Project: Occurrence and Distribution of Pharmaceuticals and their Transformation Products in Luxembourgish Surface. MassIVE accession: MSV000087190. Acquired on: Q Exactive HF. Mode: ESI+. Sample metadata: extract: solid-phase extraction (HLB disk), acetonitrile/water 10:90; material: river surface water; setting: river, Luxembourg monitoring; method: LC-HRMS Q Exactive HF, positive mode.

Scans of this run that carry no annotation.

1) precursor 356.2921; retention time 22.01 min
Tall (over 50%) at m/z 356.287.
Short (up to 15%) at m/z 209.250 55.940 198.029.

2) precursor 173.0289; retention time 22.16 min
Tall (over 50%) at m/z 159.013.
Medium (15 to 50%) at m/z 173.029.
Short (up to 15%) at m/z 144.998 130.982 156.998 116.966 155.070 111.044 129.055.

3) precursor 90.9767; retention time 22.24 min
Tall (over 50%) at m/z 65.039.
Medium (15 to 50%) at m/z 75.941 75.904.

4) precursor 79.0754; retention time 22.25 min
Tall (over 50%) at m/z 63.998.
Medium (15 to 50%) at m/z 61.011.
Short (up to 15%) at m/z 62.019 62.990.

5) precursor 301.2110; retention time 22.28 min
Tall (over 50%) at m/z 301.213.
Short (up to 15%) at m/z 189.016 83.059 101.873 69.059.

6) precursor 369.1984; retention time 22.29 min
Tall (over 50%) at m/z 301.212.
Medium (15 to 50%) at m/z 90.977.
Short (up to 15%) at m/z 327.079 207.838 147.117.

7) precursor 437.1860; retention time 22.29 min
Tall (over 50%) at m/z 301.212.
Medium (15 to 50%) at m/z 90.977.

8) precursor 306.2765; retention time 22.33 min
Tall (over 50%) at m/z 306.278.
Medium (15 to 50%) at m/z 82.915 191.155.

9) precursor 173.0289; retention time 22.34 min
Tall (over 50%) at m/z 159.013.
Medium (15 to 50%) at m/z 173.029.
Short (up to 15%) at m/z 130.982 144.998 116.966 156.998 111.044 155.070.

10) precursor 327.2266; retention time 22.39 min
Tall (over 50%) at m/z 327.227.
Short (up to 15%) at m/z 89.060 67.054 120.974 192.222 245.903 225.740 50.074 246.826 159.175 178.933.

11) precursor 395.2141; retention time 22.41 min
Tall (over 50%) at m/z 327.227.
Short (up to 15%) at m/z 90.977 327.101.

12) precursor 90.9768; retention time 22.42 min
Tall (over 50%) at m/z 65.039.
Medium (15 to 50%) at m/z 62.982 67.931 66.011 65.932.

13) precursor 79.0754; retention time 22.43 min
Tall (over 50%) at m/z 63.998.
Medium (15 to 50%) at m/z 61.011.
Short (up to 15%) at m/z 62.019 62.990.

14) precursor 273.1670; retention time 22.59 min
Tall (over 50%) at m/z 273.167.
Short (up to 15%) at m/z 90.977 129.018 209.782 103.140 112.082 241.096 92.943.

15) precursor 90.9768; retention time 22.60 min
Tall (over 50%) at m/z 65.039.
Medium (15 to 50%) at m/z 79.061.

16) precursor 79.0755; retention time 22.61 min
Tall (over 50%) at m/z 63.998.
Medium (15 to 50%) at m/z 61.011.
Short (up to 15%) at m/z 62.019 62.990.

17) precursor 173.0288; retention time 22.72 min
Tall (over 50%) at m/z 159.013.
Medium (15 to 50%) at m/z 173.029.
Short (up to 15%) at m/z 144.998 130.982 156.998 116.966 111.044 155.071.

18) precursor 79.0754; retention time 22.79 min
Tall (over 50%) at m/z 63.998.
Medium (15 to 50%) at m/z 61.011.
Short (up to 15%) at m/z 62.019 62.990.

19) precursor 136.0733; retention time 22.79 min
Tall (over 50%) at m/z 136.022.
Medium (15 to 50%) at m/z 136.112.
Short (up to 15%) at m/z 136.076 136.062.

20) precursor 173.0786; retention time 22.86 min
Tall (over 50%) at m/z 173.079 159.013.
Short (up to 15%) at m/z 144.998 130.982 116.966 156.998 111.044.

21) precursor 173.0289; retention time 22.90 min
Tall (over 50%) at m/z 159.013.
Medium (15 to 50%) at m/z 173.029.
Short (up to 15%) at m/z 144.998 130.982 156.998 116.966.

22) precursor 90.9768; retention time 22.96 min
Tall (over 50%) at m/z 65.039.
Medium (15 to 50%) at m/z 72.940 85.775.

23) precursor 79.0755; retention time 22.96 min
Tall (over 50%) at m/z 63.998.
Medium (15 to 50%) at m/z 61.011.
Short (up to 15%) at m/z 62.019 62.990.

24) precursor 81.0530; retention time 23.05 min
Tall (over 50%) at m/z 81.053.
Short (up to 15%) at m/z 65.994 63.007 79.054 64.014 54.042.

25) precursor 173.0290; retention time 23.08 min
Tall (over 50%) at m/z 159.013.
Medium (15 to 50%) at m/z 173.029.
Short (up to 15%) at m/z 144.998 130.982 156.998 116.966 155.071 111.044.

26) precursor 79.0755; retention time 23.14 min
Tall (over 50%) at m/z 63.998.
Medium (15 to 50%) at m/z 61.011.
Short (up to 15%) at m/z 62.019 62.990.

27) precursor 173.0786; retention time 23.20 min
Tall (over 50%) at m/z 159.013 173.079.
Short (up to 15%) at m/z 144.998 130.982 156.998 116.966.

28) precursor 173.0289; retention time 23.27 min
Tall (over 50%) at m/z 159.013.
Medium (15 to 50%) at m/z 173.029.
Short (up to 15%) at m/z 144.998 130.982 156.998 116.966 155.071 111.044 171.014.

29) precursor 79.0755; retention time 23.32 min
Tall (over 50%) at m/z 63.998.
Medium (15 to 50%) at m/z 61.011.
Short (up to 15%) at m/z 62.019 62.990.

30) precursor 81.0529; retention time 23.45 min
Tall (over 50%) at m/z 81.053.
Short (up to 15%) at m/z 65.994 63.007 79.054 64.014 54.042.

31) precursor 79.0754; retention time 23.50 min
Tall (over 50%) at m/z 63.998.
Medium (15 to 50%) at m/z 61.011.
Short (up to 15%) at m/z 62.019 62.990.

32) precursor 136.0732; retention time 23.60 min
Tall (over 50%) at m/z 136.076.
Medium (15 to 50%) at m/z 70.992 90.021 67.966 54.016 78.881.

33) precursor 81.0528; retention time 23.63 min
Tall (over 50%) at m/z 81.053.
Short (up to 15%) at m/z 65.994 63.007 79.054 64.014 54.042.

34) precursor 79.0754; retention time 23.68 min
Tall (over 50%) at m/z 63.998.
Medium (15 to 50%) at m/z 61.011.
Short (up to 15%) at m/z 62.019 62.990.

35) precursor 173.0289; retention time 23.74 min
Tall (over 50%) at m/z 159.013.
Medium (15 to 50%) at m/z 173.029.
Short (up to 15%) at m/z 144.998 130.982 156.998 116.966.

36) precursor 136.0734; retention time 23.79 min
Tall (over 50%) at m/z 136.076.
Medium (15 to 50%) at m/z 61.028.

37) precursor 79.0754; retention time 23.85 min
Tall (over 50%) at m/z 63.998.
Medium (15 to 50%) at m/z 61.011.
Short (up to 15%) at m/z 62.019 62.990.

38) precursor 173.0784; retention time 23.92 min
Tall (over 50%) at m/z 159.013 173.079.
Short (up to 15%) at m/z 144.998 130.982 116.967 156.998 111.044.

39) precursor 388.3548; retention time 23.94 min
Tall (over 50%) at m/z 388.355.
Short (up to 15%) at m/z 52.951 272.128 147.003 54.933.

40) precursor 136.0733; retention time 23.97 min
Tall (over 50%) at m/z 136.022.
Medium (15 to 50%) at m/z 136.112.
Short (up to 15%) at m/z 136.076 136.062.

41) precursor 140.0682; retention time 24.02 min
Tall (over 50%) at m/z 140.068.
Medium (15 to 50%) at m/z 74.097.
Short (up to 15%) at m/z 114.089 82.875 65.904.

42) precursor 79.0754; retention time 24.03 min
Tall (over 50%) at m/z 63.998.
Medium (15 to 50%) at m/z 61.011.
Short (up to 15%) at m/z 62.019 62.990.

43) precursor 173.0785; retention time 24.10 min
Tall (over 50%) at m/z 159.013 173.079.
Short (up to 15%) at m/z 144.998 130.982 156.998 116.966.

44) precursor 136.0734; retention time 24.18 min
Tall (over 50%) at m/z 136.076.
Medium (15 to 50%) at m/z 91.054.

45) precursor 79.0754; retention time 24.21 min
Tall (over 50%) at m/z 63.998.
Medium (15 to 50%) at m/z 61.011.
Short (up to 15%) at m/z 62.019 62.990.

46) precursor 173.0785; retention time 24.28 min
Tall (over 50%) at m/z 159.013 173.079.
Short (up to 15%) at m/z 130.982 144.998 116.966 156.998 111.044.

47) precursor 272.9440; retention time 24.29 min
Tall (over 50%) at m/z 90.977.
Short (up to 15%) at m/z 163.197 91.069 269.872.

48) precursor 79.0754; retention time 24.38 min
Tall (over 50%) at m/z 63.998.
Medium (15 to 50%) at m/z 61.011.
Short (up to 15%) at m/z 62.019 62.990.

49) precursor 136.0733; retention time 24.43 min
Tall (over 50%) at m/z 136.076.
Medium (15 to 50%) at m/z 80.050.

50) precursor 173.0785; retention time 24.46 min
Tall (over 50%) at m/z 159.013 173.079.
Short (up to 15%) at m/z 130.982 144.998 156.998 116.966.

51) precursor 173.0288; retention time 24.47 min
Tall (over 50%) at m/z 159.013.
Medium (15 to 50%) at m/z 173.029.
Short (up to 15%) at m/z 144.998 130.982 156.998 116.966 155.070.

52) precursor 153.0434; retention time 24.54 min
Tall (over 50%) at m/z 106.964 104.948 120.979.
Medium (15 to 50%) at m/z 118.964.
Short (up to 15%) at m/z 122.959 134.959 136.974 116.948 125.039 88.953 124.974 93.022 107.037 138.990 148.974 91.940 76.953 58.943.

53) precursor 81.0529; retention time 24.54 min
Tall (over 50%) at m/z 81.053.
Short (up to 15%) at m/z 65.994 63.007 79.054 64.014 54.042.

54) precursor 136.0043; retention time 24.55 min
Tall (over 50%) at m/z 71.952.

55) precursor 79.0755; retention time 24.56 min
Tall (over 50%) at m/z 63.998.
Medium (15 to 50%) at m/z 61.011.
Short (up to 15%) at m/z 62.019 62.990.

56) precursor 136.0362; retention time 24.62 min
Tall (over 50%) at m/z 71.952.
Short (up to 15%) at m/z 80.050 109.011 59.941 89.962 76.908 130.859 64.980.

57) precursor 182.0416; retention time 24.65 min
Tall (over 50%) at m/z 84.960.
Medium (15 to 50%) at m/z 85.963.
Short (up to 15%) at m/z 102.970 134.997 150.027 117.990 116.986 103.974 164.043 120.981 100.112 99.893 136.000 162.191.

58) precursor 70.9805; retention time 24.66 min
Tall (over 50%) at m/z 56.965 70.981.
Short (up to 15%) at m/z 65.366 69.281 51.533 60.540 51.318 58.841 59.862 50.491 58.318.

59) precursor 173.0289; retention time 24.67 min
Tall (over 50%) at m/z 159.013.
Medium (15 to 50%) at m/z 173.029.
Short (up to 15%) at m/z 144.998 130.982 156.998 116.966.

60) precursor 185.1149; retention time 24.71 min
Tall (over 50%) at m/z 88.953 185.115.
Short (up to 15%) at m/z 106.964 120.979 138.990 139.042 124.974 129.018 112.048 172.130 63.891 80.901 83.045 83.090.
